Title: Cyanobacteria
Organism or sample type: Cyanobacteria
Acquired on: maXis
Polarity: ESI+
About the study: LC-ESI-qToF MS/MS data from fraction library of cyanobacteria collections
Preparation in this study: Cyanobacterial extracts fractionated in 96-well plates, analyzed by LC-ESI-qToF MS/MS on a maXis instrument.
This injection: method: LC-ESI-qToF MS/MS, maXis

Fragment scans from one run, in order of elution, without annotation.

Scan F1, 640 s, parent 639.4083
above 50% of base peak at m/z 147.1303; 569.3682; 604.7609; 637.4792.
20-50% at m/z 139.0787; 179.1321; 211.2194; 217.1246; 221.1670; 226.9656; 228.0413; 243.1874; 288.2165; 311.3221; 371.1864; 388.2817; 395.2703; 437.4030; 441.3225; 464.3376; 473.4788; 488.3577; 497.3272; 506.3653; 507.3449; 561.9695; 566.9394; 570.3616; 570.4881; 604.4330; 606.9409; 620.7034; 635.5682; 636.5372; 636.6203; 637.4324.

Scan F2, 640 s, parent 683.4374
above 50% of base peak at m/z 156.0889; 246.1293; 277.1970; 378.9107; 424.8238; 503.3730; 619.4545; 650.4616; 667.4997; 667.7578; 671.0155; 680.5745; 681.6127.
20-50% at m/z 133.0016; 142.9516; 158.9842; 215.1028; 243.1408; 250.1738; 284.8340; 298.2877; 301.9322; 339.2127; 343.9063; 355.1059; 362.9468; 375.2815; 395.2822; 411.1923; 461.8406; 519.3729; 531.2332; 539.8785; 584.3929; 614.5255; 648.4631.

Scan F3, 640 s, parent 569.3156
above 50% of base peak at m/z 158.9751; 226.9675; 278.2683; 296.2791; 314.2885; 362.9456; 430.9500; 567.4608.
20-50% at m/z 106.9596; 129.9981; 149.0315; 183.0801; 216.9428; 253.2399; 256.2881; 265.9734; 266.9806; 276.2534; 282.2968; 296.9040; 316.1684; 363.9555; 365.9593; 446.9451; 499.9850; 516.2886; 520.6528; 522.3527; 524.3698; 525.4642; 531.5956; 554.5348; 565.3860; 566.3613; 567.3992; 567.5272.

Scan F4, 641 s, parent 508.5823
above 50% of base peak at m/z 441.3316.
20-50% at m/z 142.9499; 306.9211; 437.2660; 442.3349; 480.5497; 505.3095.
5-20% at m/z 121.1142; 149.0337; 181.2102; 256.2764; 270.3337; 302.9978; 332.1451; 362.2292; 371.1973; 374.9108; 397.9411; 439.1855; 441.3915; 451.2380; 467.8430; 472.8112; 472.9713; 475.3593; 486.9284; 491.4979; 505.4310; 506.8253.

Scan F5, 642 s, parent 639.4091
above 50% of base peak at m/z 121.0025; 155.0782; 175.1319; 195.8165; 209.1426; 226.9769; 228.9704; 245.0029; 271.0017; 283.2819; 295.8824; 297.2054; 324.8620; 343.2305; 347.1910; 349.9185; 387.9398; 398.2191; 408.2868; 410.8001; 438.3017; 465.3452; 469.9893; 548.3970; 553.3376; 558.7365; 568.6979; 569.3560; 570.3485; 573.3350; 575.0997; 592.4719; 619.7853; 636.4808; 637.5051; 637.5773.

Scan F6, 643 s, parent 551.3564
above 50% of base peak at m/z 551.3525.
5-20% at m/z 117.0716; 119.0851; 140.9775; 142.9373; 163.0677; 199.0986; 207.1050; 209.0457; 251.2536; 268.2615; 280.9684; 299.1031; 311.1205; 313.1670; 335.8838; 347.1898; 351.1580; 379.2253; 414.9292; 425.2247; 425.4176; 438.3675; 443.3109; 468.4222; 481.2546; 505.2501; 510.8576; 530.4518; 531.4672; 540.3488; 548.2375; 548.4986; 548.6245; 549.3292; 549.4542.

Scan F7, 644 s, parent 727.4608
above 50% of base peak at m/z 226.9690; 723.5938; 725.5004.
20-50% at m/z 121.1099; 122.1064; 177.1343; 232.9310; 237.1847; 252.9832; 253.1764; 253.9053; 264.1812; 265.9743; 359.2734; 491.3589; 517.3786; 524.8613; 553.5131; 594.8604; 612.9619; 645.5870; 657.4311; 658.5622; 668.4980; 686.4979; 693.2639; 693.5045; 702.5126; 707.1800; 707.4597; 708.7838; 711.5950; 714.4649; 723.9337; 725.0320; 725.5916.

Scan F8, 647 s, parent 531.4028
above 50% of base peak at m/z 226.9264.
20-50% at m/z 155.0512; 158.9492; 243.1127; 255.0566; 276.1671; 283.1393; 288.2320; 298.7048; 333.0799; 379.7603; 396.7149; 430.8629; 436.7322; 461.8287; 465.2050; 465.3552; 493.2677; 528.3477; 528.3872; 528.4828; 529.3012; 529.3916; 529.4854; 529.7538.
5-20% at m/z 257.1842; 262.0646; 277.0873; 312.1641; 353.1987; 451.7567; 500.8281; 516.1848; 529.1880; 529.2483; 531.4094.

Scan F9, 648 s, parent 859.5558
above 50% of base peak at m/z 441.2484.
20-50% at m/z 438.4505.
5-20% at m/z 164.9967; 208.0996; 226.9247; 430.8464; 430.8730; 442.2446; 443.2066; 482.7473; 495.5099; 504.7595; 531.1276; 569.3015; 628.3322; 649.3674; 664.8605; 665.3710; 724.4216; 727.7303; 739.0428; 757.7602; 770.7607; 790.0906; 798.2007; 804.4089; 811.4365; 819.1057; 819.4361; 834.4645; 838.4510; 838.7910; 855.4954; 856.3927; 856.4517; 856.5596.

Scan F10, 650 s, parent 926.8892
above 50% of base peak at m/z 494.5336.
20-50% at m/z 495.5387.
5-20% at m/z 226.9339; 438.4748; 495.5915; 496.5439.
below 5% at m/z 184.8739; 299.1818; 310.9617; 313.1027; 322.0435; 322.7653; 401.2002; 423.1255; 430.8950; 432.2502; 455.2773; 462.4009; 494.4527; 497.5522; 508.5474; 515.8414; 523.5733; 543.1934; 583.8353; 652.4130; 719.8287; 735.6342; 760.7947; 762.4855; 785.4912; 833.7903; 859.5419; 866.0131; 901.5374; 925.2133.

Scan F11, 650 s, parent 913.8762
above 50% of base peak at m/z 494.5341.
20-50% at m/z 438.4760; 495.5349.
5-20% at m/z 265.9461; 496.5456; 533.3401; 561.8394; 867.5248; 891.8495.
below 5% at m/z 123.1120; 147.1001; 151.0218; 158.9534; 226.9357; 294.9182; 362.9045; 375.2331; 395.6704; 427.1100; 441.2965; 481.3878; 487.7313; 530.9803; 540.8535; 608.3428; 666.4003; 675.2818; 740.7115; 744.3613; 817.0146; 842.3807; 845.4681; 846.5795; 877.5244; 887.1723; 896.5332.

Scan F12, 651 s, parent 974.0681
above 50% of base peak at m/z 494.5321.
20-50% at m/z 495.5399.
5-20% at m/z 135.9973; 163.0962; 226.9357; 265.9461; 362.9055; 377.3216; 430.8795; 496.5438; 498.8558; 522.5660; 541.8028; 838.7561.
below 5% at m/z 158.9546; 158.9771; 183.0896; 284.8984; 351.1297; 363.0321; 364.9458; 405.9058; 438.4790; 494.4571; 543.8383; 544.8227; 566.8625; 621.3708; 770.7917; 782.5433; 854.6709; 939.6282; 951.9242; 969.5790; 970.1011; 971.5862.

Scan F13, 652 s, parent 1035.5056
above 50% of base peak at m/z 226.9375; 366.1592; 494.5359; 557.4502.
20-50% at m/z 161.1077; 195.0474; 247.1804; 266.1352; 276.9274; 281.1328; 284.8826; 294.9362; 309.2630; 310.1027; 313.1565; 322.8558; 345.8737; 387.1513; 421.1968; 439.1379; 496.5453; 525.2605; 546.4097; 581.7617; 605.6284; 608.8751; 619.7070; 631.2094; 663.0262; 725.2930; 763.5455; 838.1663; 916.5438; 927.5242; 949.5217; 958.5950.

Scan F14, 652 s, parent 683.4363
above 50% of base peak at m/z 129.0653; 195.1169; 226.9357; 279.1707; 288.1739; 349.2092; 359.1984; 494.5406; 535.2999; 576.3500; 645.8891; 667.3917; 680.4222; 681.9219.
20-50% at m/z 131.0627; 157.1087; 173.1074; 179.1024; 242.9123; 267.1427; 271.1783; 320.8349; 393.1895; 406.4445; 468.2754; 520.4730; 562.3225; 585.3145; 663.0724; 665.4267; 668.4231.

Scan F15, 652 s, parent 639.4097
above 50% of base peak at m/z 226.9336; 396.1865; 619.5337; 636.3826; 637.3884.
20-50% at m/z 122.0877; 151.9285; 158.9576; 165.0060; 173.0655; 200.0882; 205.0792; 217.0980; 265.9418; 316.2210; 327.1396; 333.9310; 353.2224; 401.9193; 441.1809; 478.2680; 497.3439; 564.3537; 568.2941; 569.2697; 569.3669; 570.2882; 570.4216; 591.3873; 603.4509; 606.8143; 623.1799; 635.8982; 636.4608; 637.4905; 637.8871.

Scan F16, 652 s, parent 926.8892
above 50% of base peak at m/z 494.5365.
20-50% at m/z 495.5388.
5-20% at m/z 226.9348; 496.5437; 508.5509; 902.5588.
below 5% at m/z 158.9601; 197.1180; 300.6786; 302.1817; 333.9274; 362.9016; 380.1813; 423.5159; 431.2508; 438.4725; 441.2785; 457.2982; 494.4587; 510.8200; 530.8032; 546.8145; 554.3235; 566.8954; 597.2288; 642.8882; 688.2543; 692.8043; 723.4344; 785.1368; 858.1973; 869.5981; 882.1850; 885.5280; 896.0356; 900.1808.

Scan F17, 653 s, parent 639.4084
above 50% of base peak at m/z 636.2645.
20-50% at m/z 569.1771; 637.2607.
5-20% at m/z 117.0642; 122.0708; 142.9008; 160.0681; 160.9783; 177.0420; 185.0312; 226.8916; 227.8984; 243.0580; 266.9061; 283.1938; 329.1278; 345.1120; 356.1978; 357.1335; 385.0984; 399.0984; 420.1039; 426.2484; 430.8210; 435.0984; 468.2071; 510.1060; 536.1477; 570.3027; 570.7162; 574.3706; 586.7532; 622.2708; 635.9869; 636.3380; 637.3582.

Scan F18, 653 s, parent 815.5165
above 50% of base peak at m/z 183.0470; 186.0743; 200.9120; 209.0860; 236.0878; 340.9730; 427.1446; 434.2022; 462.2110; 467.6800; 476.7108; 539.9235; 556.2194; 561.7146; 621.2933; 648.5951; 649.7511; 652.4169; 678.7840; 709.3063; 717.3032; 721.8032; 769.9659; 770.0101; 771.1315; 801.8468; 811.3690; 812.3505; 813.3220; 813.6729.
20-50% at m/z 205.0940; 267.7650; 415.0614; 549.2391; 662.7863; 797.6710.

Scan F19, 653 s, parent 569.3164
above 50% of base peak at m/z 226.8961; 362.8354.
20-50% at m/z 142.9026; 254.2314; 294.8728; 427.2104; 430.8067; 525.1701; 567.2311.
5-20% at m/z 129.9577; 153.0543; 158.9259; 159.9254; 197.9304; 198.1376; 226.8152; 227.9034; 231.0273; 265.8913; 268.2342; 285.9373; 298.2002; 330.1286; 342.1388; 364.0450; 371.1452; 371.3178; 447.0678; 459.2551; 467.2215; 520.9998; 527.1472; 530.3805; 534.2095; 559.7354; 566.1589.

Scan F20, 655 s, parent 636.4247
above 50% of base peak at m/z 226.8945; 430.8031.
20-50% at m/z 144.9033; 158.9227; 164.8794; 205.0765; 227.8967; 244.0700; 297.1182; 362.8365; 395.2270; 396.1089; 498.7729; 569.1604; 617.2673; 620.5015; 631.2701; 633.2149; 633.3181; 634.2676; 634.3392.
5-20% at m/z 95.0642; 233.0609; 252.8114; 302.1923; 310.8288; 332.1429; 382.0616; 395.1004; 431.8080; 438.1112; 502.7295; 593.2437; 620.0081; 620.2607; 633.9338.

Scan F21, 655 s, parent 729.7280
above 50% of base peak at m/z 727.2761.
5-20% at m/z 129.0358; 158.9251; 201.0780; 226.8929; 253.1121; 271.7651; 322.8146; 322.8790; 349.8111; 374.1447; 413.4850; 451.8384; 453.1761; 455.1991; 481.1782; 524.6834; 566.7401; 571.4013; 607.2457; 617.3105; 621.4210; 627.2585; 663.2667; 668.6074; 686.2586; 687.9278; 689.7036; 696.2517; 699.7584; 708.7784; 710.3634; 723.7759; 725.9726; 726.2925; 727.9578.

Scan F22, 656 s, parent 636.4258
above 50% of base peak at m/z 158.9467; 226.9246; 362.8868; 396.1694.
20-50% at m/z 122.0828; 137.1154; 142.9223; 165.0757; 172.0934; 203.1056; 232.0697; 255.1452; 268.1886; 294.9041; 334.2099; 354.0889; 364.0557; 388.1907; 394.3118; 421.1724; 423.7535; 430.8662; 438.1859; 439.1783; 451.9463; 493.3950; 511.2987; 569.3338; 582.3809; 632.8788; 633.3022; 633.3381; 633.3936; 633.5499; 634.0212; 634.3408.

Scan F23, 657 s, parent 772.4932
above 50% of base peak at m/z 226.9251; 770.0848; 770.4310; 770.7606.
20-50% at m/z 362.8831; 636.3483; 769.2849; 769.5349; 769.7630.
5-20% at m/z 142.9318; 430.8639; 447.8476; 494.5023; 495.5136; 569.3196; 701.3126; 704.3389; 717.8737; 751.0518; 751.0848; 752.1377; 755.4169; 755.7059; 756.6417; 758.9153; 760.6926; 761.1592; 763.4396; 765.1396; 768.4284; 769.3600; 769.4247; 769.6454; 770.5535; 770.6047; 770.9136.

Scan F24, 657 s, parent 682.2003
above 50% of base peak at m/z 548.4725; 607.4057.
20-50% at m/z 121.0723; 201.1327; 205.1522; 218.9664; 226.9575; 317.2162; 362.2581; 381.2491; 415.9484; 432.7861; 451.9697; 465.9675; 483.8317; 496.3312; 523.2438; 549.3936; 562.8904; 571.1318; 600.5338; 613.3440; 617.4981; 637.8464; 646.1924; 650.4391; 654.0988; 656.0294; 657.4269; 673.9667; 676.6976; 678.6872; 679.1898; 679.4284; 679.4954; 680.2228.

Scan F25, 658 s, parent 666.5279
above 50% of base peak at m/z 226.9570; 563.3786; 645.6937; 663.4514; 663.4930; 664.4419.
20-50% at m/z 101.0076; 133.0673; 149.1006; 158.9677; 173.0895; 193.0636; 213.1187; 230.1497; 266.8480; 302.2156; 344.9833; 349.8839; 362.9307; 366.2236; 381.2867; 434.8132; 459.4601; 459.8527; 556.8672; 586.8923; 599.2030; 601.5536; 619.8990; 631.6738; 643.9228; 646.4353; 654.5367; 664.7623.

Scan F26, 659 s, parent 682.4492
above 50% of base peak at m/z 682.4594.
5-20% at m/z 259.1949; 382.2741; 431.2738; 443.3077; 503.3345; 515.9010; 519.3605; 533.3600; 550.5304; 613.3453; 616.5059; 635.1796; 660.6913; 667.8677; 670.4498; 671.3698; 673.9249; 677.4390; 679.4105; 679.5032; 680.4611; 680.5177; 680.7194; 680.8216.

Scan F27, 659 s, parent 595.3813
above 50% of base peak at m/z 158.9681; 226.9550; 334.2459; 525.2996; 592.4889.
20-50% at m/z 164.9230; 184.8906; 213.1680; 243.2134; 252.8788; 253.2662; 263.2415; 270.2692; 272.9556; 279.2404; 287.2745; 320.8728; 330.2175; 342.1978; 352.2493; 362.8604; 362.9336; 369.2040; 494.2623; 514.4690; 517.5433; 526.3035; 569.4393; 576.5142; 577.3888; 591.4014; 592.4012; 592.6669; 593.2639; 593.3008; 593.4802.

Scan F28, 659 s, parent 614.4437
above 50% of base peak at m/z 104.9722; 122.1002; 124.1265; 136.1336; 164.9497; 179.0709; 195.0930; 242.1685; 281.2346; 282.3237; 286.2499; 290.2981; 291.2348; 291.8601; 313.0997; 324.3486; 333.2589; 356.2355; 357.2305; 368.2295; 374.2384; 375.2903; 391.1284; 439.1271; 449.9914; 516.4814; 547.4014; 566.3280; 573.3786; 582.4164; 587.3115; 611.4200; 611.5820; 611.8380; 612.3697; 612.9270.

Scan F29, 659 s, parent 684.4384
above 50% of base peak at m/z 684.4460.
20-50% at m/z 681.4341; 682.2192; 682.4456; 682.7045.
5-20% at m/z 179.1242; 257.8318; 285.1828; 292.2048; 314.1712; 345.2719; 395.2629; 469.2984; 475.3409; 489.7946; 507.3074; 517.3441; 547.8727; 591.3825; 597.9317; 598.4011; 609.4035; 613.3931; 630.6632; 636.3589; 650.9310; 670.4521; 670.9366; 671.4316; 681.7021; 681.9604.

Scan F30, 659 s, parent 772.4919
above 50% of base peak at m/z 226.9512; 636.4365; 770.5293; 770.8584.
20-50% at m/z 294.9494; 310.7201; 324.2196; 359.9847; 634.8887; 637.4359; 742.4676; 756.2689; 769.4738; 769.5351; 770.0431; 770.1917.
5-20% at m/z 164.9293; 361.8791; 362.9359; 428.1650; 484.3261; 538.6913; 619.7401; 638.4430; 643.4123; 704.4606; 722.4841; 726.4836; 742.5164; 755.0002; 755.5073; 757.1165; 769.8721; 769.9798; 770.4351.
